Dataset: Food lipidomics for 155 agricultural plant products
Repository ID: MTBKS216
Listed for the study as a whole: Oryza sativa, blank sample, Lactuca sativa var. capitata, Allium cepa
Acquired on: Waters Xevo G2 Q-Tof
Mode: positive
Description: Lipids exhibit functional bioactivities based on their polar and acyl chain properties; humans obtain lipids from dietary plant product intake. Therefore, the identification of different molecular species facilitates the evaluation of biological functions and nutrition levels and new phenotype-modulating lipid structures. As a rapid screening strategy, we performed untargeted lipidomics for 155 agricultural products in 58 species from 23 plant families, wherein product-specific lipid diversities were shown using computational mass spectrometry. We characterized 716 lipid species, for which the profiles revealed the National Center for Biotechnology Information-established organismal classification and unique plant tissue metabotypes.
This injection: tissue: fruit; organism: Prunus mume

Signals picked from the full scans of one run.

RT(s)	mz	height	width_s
555	1384.2319	9.1e2	7
555	245.2243	8.4e2	8
555	327.3016	6.1e2	11
555	738.7121	6.0e2	9
555	1385.2795	5.6e2	10
555	811.5444	3.4e2	7
557	217.1917	1.4e3	14
557	271.2474	8.8e2	8
557	193.1940	6.8e2	11
557	175.1459	5.7e2	9
557	1386.2711	4.5e2	17
559	1376.2139	1.3e3	13
559	955.8608	9.3e2	7
559	1359.2556	8.1e2	9
559	313.2840	6.9e2	13
559	135.1142	5.0e2	11
559	1379.2020	4.6e2	10
559	163.1453	4.6e2	11
559	147.1193	4.3e2	10
559	756.5587	3.6e2	12
559	824.7521	3.5e2	9
561	285.2575	1.3e3	11
561	737.6944	1.2e3	10
561	715.5803	7.3e2	9
561	414.4095	6.5e2	7
561	690.5174	6.2e2	12
561	695.4842	5.1e2	7
561	301.2212	4.5e2	10
562	1376.2569	8.8e2	10
562	690.5026	8.3e2	22
562	695.5576	6.4e2	8
562	833.8201	5.8e2	6
562	149.0276	5.7e2	10
562	279.1546	4.6e2	13
562	724.6860	3.9e2	7
563	688.4906	7.1e2	21
563	756.5440	6.6e2	13
563	716.5877	5.7e2	7
563	215.0158	5.4e2	13
563	716.5203	5.1e2	15
563	729.7026	4.3e2	8
563	764.6897	3.8e2	7
564	637.6662	1.3e3	6
564	619.6306	6.7e2	10
565	636.6700	1.4e3	11
565	858.8208	1.0e3	6
565	990.9410	4.8e2	5
565	142.1216	3.6e2	9
566	689.6967	8.4e2	7
566	945.8585	7.2e2	5
566	562.5337	5.8e2	6
567	692.6414	9.5e2	6
567	830.7649	7.5e2	5
567	139.1207	4.6e2	6
567	717.5110	3.6e2	10
568	190.9561	7.5e2	17
568	946.8758	4.3e2	6
568	980.8644	3.4e2	4
569	128.1060	8.9e2	3
569	871.7826	3.8e2	5
570	167.0360	4.9e2	12
570	155.1195	4.8e2	5
570	756.5491	4.6e2	3
570	1371.2446	4.6e2	3
570	646.6577	7.6e2	6
570	884.7997	6.7e2	4
570	215.0201	6.1e2	2
570	111.0943	5.3e2	5
570	710.4805	4.1e2	4
570	128.1113	3.7e2	3
571	589.5059	9.3e2	4
571	590.4938	7.4e2	3
571	735.6764	6.1e2	3
571	423.3884	5.5e2	2
571	301.2159	5.4e2	10
571	885.8289	4.5e2	8
571	125.1074	5.0e2	22
571	866.8165	4.8e2	9
571	333.2557	4.8e2	5
572	759.6653	1.4e3	4
572	589.4899	8.3e2	8
572	125.1038	6.3e2	4
572	410.3960	6.1e2	3
572	720.6578	3.5e2	4
572	871.7575	3.4e2	4
572	215.0154	7.0e2	3
572	866.8070	5.3e2	4
572	427.3914	3.4e2	3
572	1050.9311	4.8e2	4
572	692.6472	5.3e2	3
573	171.1466	5.0e2	3
573	139.1275	4.1e2	2
573	546.5163	1.1e3	2
573	736.6855	6.9e2	1
573	215.0112	4.6e2	5
573	203.1786	3.9e2	2
573	709.6642	1.3e3	5
573	1051.9100	3.5e2	2
573	689.6946	3.4e2	3
573	625.6591	4.3e2	2
574	1124.9748	4.6e2	1
574	333.2487	4.5e2	1
574	114.0912	3.3e2	3
574	167.0349	8.8e2	2
574	412.4015	8.3e2	5
574	301.2139	4.6e2	2
574	909.6414	3.4e2	1
574	427.3825	7.1e2	3
574	624.6647	6.2e2	5
574	1007.9114	4.0e2	1
574	691.6516	3.8e2	4
574	956.8712	4.8e2	1
574	688.4811	3.6e2	2
574	910.8209	3.3e2	2
575	651.6852	4.9e2	1
575	710.6694	4.7e2	2
575	199.1703	3.6e2	2
575	724.6891	3.4e2	3
575	1050.9038	3.3e2	3
575	423.3865	5.8e2	2
575	872.5886	4.1e2	2
575	410.3842	1.3e3	4
575	1104.8993	6.4e2	3
575	871.5735	5.6e2	2
575	716.5037	3.6e2	3
575	170.1294	1.2e3	20
575	998.8976	5.9e2	3
575	129.1009	5.0e2	5
575	688.4912	4.5e2	3
575	616.5180	3.4e2	2
576	650.6807	8.0e2	6
576	625.6732	4.9e2	2
576	129.1045	3.7e2	2
576	919.8456	7.6e2	2
576	957.8731	1.4e3	5
576	814.6558	5.1e2	2
576	1049.9377	3.3e2	2
577	688.6814	7.6e2	2
577	736.6894	6.3e2	3
577	690.4902	3.9e2	2
577	734.6689	3.5e2	4
577	545.5184	5.4e2	1
577	398.3810	5.1e2	2
577	972.8833	3.5e2	2
577	930.8274	1.2e3	2
577	392.2803	6.7e2	2
577	207.1588	3.6e2	10
577	1150.9977	5.1e2	3
577	1366.4034	4.4e2	1
577	1131.9343	3.9e2	2
577	688.5102	3.4e2	5
578	1008.9007	1.4e3	3
578	956.8645	1.4e3	3
578	957.8426	7.4e2	3
578	171.1478	5.9e2	2
578	750.7056	3.7e2	2
578	932.8528	5.9e2	4
578	169.1320	1.1e3	3
578	301.2154	7.1e2	3
578	383.3607	6.7e2	3
578	1103.8847	6.3e2	3
578	624.6606	3.8e2	2
578	766.7124	3.5e2	2
578	734.6466	3.3e2	1
578	876.7797	5.7e2	2
578	1061.8927	5.5e2	3
578	199.1757	5.3e2	2
578	693.6406	4.0e2	3
578	697.6759	3.6e2	2
579	1061.9259	6.2e2	2
579	997.8893	5.2e2	3
579	924.8217	3.4e2	2
579	956.8550	1.3e3	1
579	190.9579	1.3e3	28
579	696.6628	7.4e2	2
579	1038.9812	5.4e2	2
579	720.6809	5.2e2	2
579	1035.9222	4.6e2	6
579	688.4827	4.2e2	2
579	871.5555	4.0e2	4
579	188.9578	1.0e3	18
579	1074.9547	9.7e2	5
579	709.6687	8.5e2	4
579	745.6523	4.8e2	5
579	410.3863	4.8e2	4
579	759.6548	4.2e2	4
579	1123.7807	3.5e2	2
579	1047.9164	1.0e3	5
580	1048.9215	1.2e3	5
580	899.8195	6.4e2	5
580	918.8493	5.5e2	2
580	1104.9162	5.3e2	2
580	733.6489	5.2e2	4
580	1130.9153	4.5e2	4
580	824.7618	4.0e2	2
580	1039.9844	3.6e2	2
580	215.0151	7.8e2	4
580	199.1670	4.8e2	2
580	925.8306	4.3e2	4
580	114.0904	4.2e2	2
